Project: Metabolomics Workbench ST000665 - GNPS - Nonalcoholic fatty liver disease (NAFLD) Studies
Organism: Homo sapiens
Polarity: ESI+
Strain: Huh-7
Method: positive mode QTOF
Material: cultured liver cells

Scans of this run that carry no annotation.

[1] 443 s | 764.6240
[184.074,1.00] [185.077,0.38] [186.078,0.16] [762.155,0.06] [125.001,0.03]

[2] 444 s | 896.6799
[838.628,1.00] [896.686,0.18] [184.074,0.10] [711.623,0.02]

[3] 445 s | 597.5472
[562.490,1.00] [326.278,0.32] [312.262,0.29] [311.258,0.28] [325.274,0.26] [340.293,0.23] [339.289,0.18] [299.258,0.09] [300.262,0.09] [297.244,0.08]

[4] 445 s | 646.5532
[629.513,1.00] [337.273,0.89] [325.272,0.80] [611.499,0.59] [339.289,0.42] [311.254,0.23] [323.258,0.22] [349.272,0.20] [361.272,0.18] [287.240,0.12]

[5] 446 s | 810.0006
[789.620,1.00] [184.074,0.93] [788.614,0.76] [790.608,0.21] [655.564,0.14] [627.531,0.12] [668.563,0.09] [185.080,0.08] [751.507,0.07] [790.644,0.05]

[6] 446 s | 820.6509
[762.597,1.00] [820.640,0.27] [184.073,0.16] [679.561,0.07] [812.613,0.04]

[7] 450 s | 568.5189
[550.543,1.00] [551.547,0.39] [265.272,0.26] [550.485,0.18] [264.267,0.17] [266.276,0.13] [314.277,0.11] [532.535,0.08] [340.292,0.07] [286.245,0.07]

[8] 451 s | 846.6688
[788.611,1.00] [846.662,0.16] [184.073,0.13] [705.575,0.07]

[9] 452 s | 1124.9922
[584.522,1.00] [549.486,0.55] [523.470,0.42] [558.507,0.36] [313.274,0.31] [1124.997,0.24] [285.242,0.20] [567.492,0.13] [311.257,0.12] [339.290,0.10]

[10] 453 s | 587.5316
[552.497,1.00] [587.530,0.48] [314.275,0.35] [315.281,0.32] [313.268,0.28] [316.284,0.18] [312.261,0.17] [570.507,0.08] [341.297,0.08] [286.246,0.06]

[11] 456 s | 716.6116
[716.608,1.00] [100.113,0.36] [575.504,0.22] [656.454,0.11] [339.290,0.07] [523.469,0.06] [575.480,0.04] [601.533,0.03] [615.502,0.03] [345.222,0.02]

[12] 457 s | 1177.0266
[610.537,1.00] [575.501,0.60] [584.523,0.52] [339.289,0.38] [311.258,0.36] [549.487,0.31] [313.274,0.28] [593.513,0.23] [1177.026,0.16] [567.497,0.07]

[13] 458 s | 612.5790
[577.507,1.00] [340.293,0.69] [341.296,0.53] [312.262,0.49] [339.289,0.38] [313.266,0.36] [311.258,0.29] [595.519,0.15] [314.277,0.06] [576.506,0.05]

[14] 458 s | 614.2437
[579.514,1.00] [341.296,0.51] [578.510,0.40] [313.264,0.36] [342.298,0.35] [340.293,0.32] [312.264,0.30] [314.267,0.25] [577.510,0.17] [339.289,0.16]

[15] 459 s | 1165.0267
[610.539,1.00] [575.503,0.47] [339.290,0.39] [572.523,0.21] [537.487,0.21] [311.258,0.19] [1165.025,0.17] [313.274,0.13] [598.538,0.11] [593.513,0.10]

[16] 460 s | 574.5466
[539.491,1.00] [300.260,0.23] [314.277,0.22] [315.279,0.16] [301.263,0.14] [262.253,0.13] [313.272,0.11] [299.258,0.11] [557.515,0.04] [557.492,0.03]

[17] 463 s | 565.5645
[565.561,1.00] [310.309,0.83] [282.278,0.79] [309.326,0.75] [281.294,0.68] [327.336,0.64] [299.305,0.60] [547.554,0.11] [563.754,0.07]

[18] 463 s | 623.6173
[623.614,1.00] [59.063,0.39] [313.273,0.23] [314.278,0.22] [588.504,0.18] [565.564,0.17] [299.258,0.08] [606.515,0.08] [300.261,0.07] [350.276,0.04]

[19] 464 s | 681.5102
[664.453,1.00] [608.393,0.53] [552.331,0.33] [496.269,0.23] [495.265,0.12] [551.327,0.11] [607.389,0.08] [440.207,0.06] [439.201,0.04] [663.453,0.03]

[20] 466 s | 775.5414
[184.073,1.00] [195.036,0.91] [634.576,0.08] [185.076,0.07] [116.969,0.06] [565.557,0.04] [632.569,0.03] [633.562,0.03]

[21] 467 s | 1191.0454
[610.538,1.00] [598.538,0.59] [575.500,0.47] [563.500,0.35] [313.273,0.30] [339.289,0.27] [1191.039,0.26] [311.260,0.11] [299.258,0.07] [581.512,0.07]

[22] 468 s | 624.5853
[589.515,1.00] [339.289,0.91] [325.273,0.71] [607.527,0.12] [327.288,0.11] [337.274,0.07] [59.063,0.07] [353.305,0.06] [311.257,0.06] [265.253,0.03]

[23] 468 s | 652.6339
[565.564,1.00] [652.629,0.37] [310.310,0.12] [282.279,0.12] [327.335,0.08] [299.305,0.08] [309.326,0.06] [281.296,0.06]

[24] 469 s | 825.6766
[825.676,1.00] [184.073,0.26] [684.596,0.18] [195.036,0.06] [766.541,0.04] [642.551,0.02] [620.585,0.02] [807.680,0.02] [822.990,0.01] [589.557,0.01]

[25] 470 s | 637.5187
[602.518,1.00] [340.292,0.93] [339.289,0.88] [338.277,0.40] [337.273,0.36] [620.530,0.26] [366.308,0.07] [263.237,0.06] [312.261,0.05] [313.273,0.05]

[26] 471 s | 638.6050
[603.523,1.00] [340.292,0.72] [339.286,0.51] [341.296,0.48] [338.277,0.24] [621.534,0.22] [337.273,0.13] [311.294,0.08] [283.263,0.07] [313.270,0.05]

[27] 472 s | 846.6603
[788.613,1.00] [846.650,0.40] [184.073,0.13] [661.611,0.05]

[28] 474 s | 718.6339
[718.630,1.00] [100.113,0.40] [577.516,0.06] [313.273,0.05] [658.478,0.05] [339.288,0.05] [184.075,0.04] [603.537,0.03] [346.212,0.03] [345.212,0.02]

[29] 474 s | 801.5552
[184.074,1.00] [195.036,0.95] [801.555,0.21] [660.587,0.09] [116.968,0.04] [185.078,0.04] [799.095,0.03] [766.656,0.03] [125.000,0.02]

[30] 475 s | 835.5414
[776.588,1.00] [652.597,0.56] [641.509,0.27] [835.553,0.08] [832.982,0.03] [217.018,0.03]

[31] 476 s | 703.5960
[184.073,1.00] [59.062,0.66] [685.555,0.08] [701.326,0.06] [643.435,0.05] [125.003,0.04] [667.473,0.04] [579.528,0.04] [607.449,0.03] [195.033,0.02]

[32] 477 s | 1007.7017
[813.680,1.00] [1007.707,0.22] [184.074,0.13]

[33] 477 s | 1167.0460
[598.541,1.00] [313.274,0.60] [586.539,0.59] [563.502,0.58] [551.501,0.49] [1167.048,0.34] [327.289,0.16] [569.520,0.11] [581.508,0.10] [325.275,0.08]

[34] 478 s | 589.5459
[554.510,1.00] [315.279,0.42] [314.277,0.34] [316.282,0.24] [313.274,0.15] [572.518,0.07] [552.506,0.06] [553.507,0.03] [339.287,0.03] [343.312,0.02]

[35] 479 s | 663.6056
[340.293,1.00] [339.290,0.97] [628.537,0.44] [646.548,0.31] [364.294,0.23] [363.290,0.18] [289.253,0.12] [290.257,0.11] [271.243,0.07] [272.246,0.07]

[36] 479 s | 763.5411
[195.036,1.00] [184.074,0.92] [185.076,0.16] [763.532,0.12] [116.968,0.05] [622.581,0.05] [578.524,0.03]

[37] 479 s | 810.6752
[792.669,1.00] [630.619,0.48] [751.577,0.36] [184.073,0.35] [264.269,0.26] [627.585,0.14] [612.604,0.13] [627.533,0.08] [648.628,0.05] [669.583,0.04]

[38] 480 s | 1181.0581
[612.554,1.00] [577.517,0.60] [313.274,0.47] [551.502,0.43] [586.539,0.38] [339.290,0.30] [1181.060,0.21] [595.529,0.16] [569.512,0.07] [341.304,0.02]

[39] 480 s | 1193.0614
[577.519,1.00] [624.553,0.90] [612.553,0.88] [313.271,0.75] [339.288,0.74] [551.506,0.60] [598.542,0.48] [563.506,0.37] [589.519,0.37] [580.586,0.25]

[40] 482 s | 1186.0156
[617.508,1.00] [1186.008,0.44] [591.491,0.40]

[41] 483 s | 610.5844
[575.503,1.00] [339.289,0.85] [311.259,0.48] [313.273,0.20] [593.509,0.12] [337.278,0.08] [593.598,0.06] [592.623,0.03] [603.558,0.03] [265.253,0.03]

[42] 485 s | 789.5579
[184.074,1.00] [195.037,0.34] [185.077,0.07] [648.603,0.02] [125.000,0.02] [787.149,0.02]

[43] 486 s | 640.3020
[605.537,1.00] [340.292,0.96] [339.289,0.62] [341.296,0.60] [604.536,0.27] [623.550,0.14] [603.534,0.04] [266.256,0.03] [622.542,0.03] [265.253,0.03]

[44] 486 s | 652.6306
[617.540,1.00] [328.292,0.79] [327.290,0.47] [635.551,0.44] [329.296,0.41] [340.294,0.40] [381.301,0.39] [311.293,0.29] [297.279,0.25] [364.293,0.24]

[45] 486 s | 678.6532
[678.646,1.00] [643.556,0.23] [339.292,0.20] [661.565,0.17] [59.063,0.17] [340.293,0.17] [341.304,0.15] [379.311,0.10] [378.309,0.07] [377.302,0.06]

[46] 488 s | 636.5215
[313.273,1.00] [601.516,0.74] [339.290,0.50] [619.527,0.20] [363.288,0.20] [337.274,0.15] [618.610,0.15] [289.252,0.10] [271.240,0.08] [341.302,0.06]

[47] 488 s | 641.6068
[606.543,1.00] [341.296,0.50] [340.293,0.43] [342.298,0.25] [339.289,0.17] [624.553,0.11] [604.535,0.08] [605.538,0.05]

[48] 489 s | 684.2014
[684.201,1.00] [429.087,0.31] [341.017,0.20] [355.068,0.15] [221.083,0.06] [281.052,0.04] [266.999,0.03] [207.032,0.03] [359.030,0.02] [400.980,0.02]

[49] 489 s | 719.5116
[719.512,1.00] [659.488,0.49] [321.209,0.42] [602.582,0.33] [620.594,0.08] [262.252,0.08] [339.219,0.06] [377.237,0.04] [578.518,0.03] [347.227,0.02]

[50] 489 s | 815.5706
[195.036,1.00] [184.073,0.57] [116.968,0.06] [185.076,0.04] [813.078,0.02]

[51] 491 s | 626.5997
[591.530,1.00] [327.289,0.86] [339.288,0.83] [609.543,0.11] [313.274,0.04] [353.305,0.03] [265.252,0.03] [355.320,0.03] [311.258,0.02]

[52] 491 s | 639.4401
[604.533,1.00] [339.288,0.72] [340.292,0.70] [622.546,0.13] [603.533,0.09] [313.273,0.08] [314.277,0.07] [366.308,0.05] [365.304,0.04] [265.252,0.04]

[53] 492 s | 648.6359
[630.607,1.00] [263.256,0.24] [262.253,0.19] [612.595,0.13] [264.259,0.10] [281.266,0.03] [628.600,0.03] [280.263,0.03] [600.598,0.03]

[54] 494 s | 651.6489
[651.647,1.00] [59.063,0.31] [593.597,0.15] [341.305,0.14] [342.309,0.14] [616.536,0.14] [328.293,0.09] [327.290,0.08] [634.549,0.06] [310.312,0.03]

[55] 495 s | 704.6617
[704.662,1.00] [59.063,0.12] [184.072,0.08] [628.595,0.07] [631.528,0.03] [687.557,0.03] [593.593,0.02] [111.092,0.02] [339.291,0.01] [262.253,0.01]

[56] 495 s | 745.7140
[628.601,1.00] [685.505,0.45] [646.609,0.32] [347.226,0.24] [604.530,0.22] [262.253,0.22] [745.709,0.22] [610.593,0.11] [321.209,0.11] [403.250,0.08]

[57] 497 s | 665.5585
[630.551,1.00] [340.293,0.48] [339.290,0.47] [366.309,0.32] [648.562,0.28] [365.305,0.27] [313.274,0.08] [314.278,0.07] [392.323,0.06] [391.321,0.04]

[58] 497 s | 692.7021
[593.595,1.00] [692.695,0.33] [310.310,0.20] [327.337,0.17] [309.326,0.14]

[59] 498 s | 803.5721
[195.036,1.00] [184.073,0.61] [803.572,0.29] [185.076,0.12] [116.968,0.05] [186.078,0.04] [196.038,0.03] [504.380,0.02]

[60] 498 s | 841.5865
[195.036,1.00] [184.073,0.17] [116.968,0.06] [196.038,0.03]
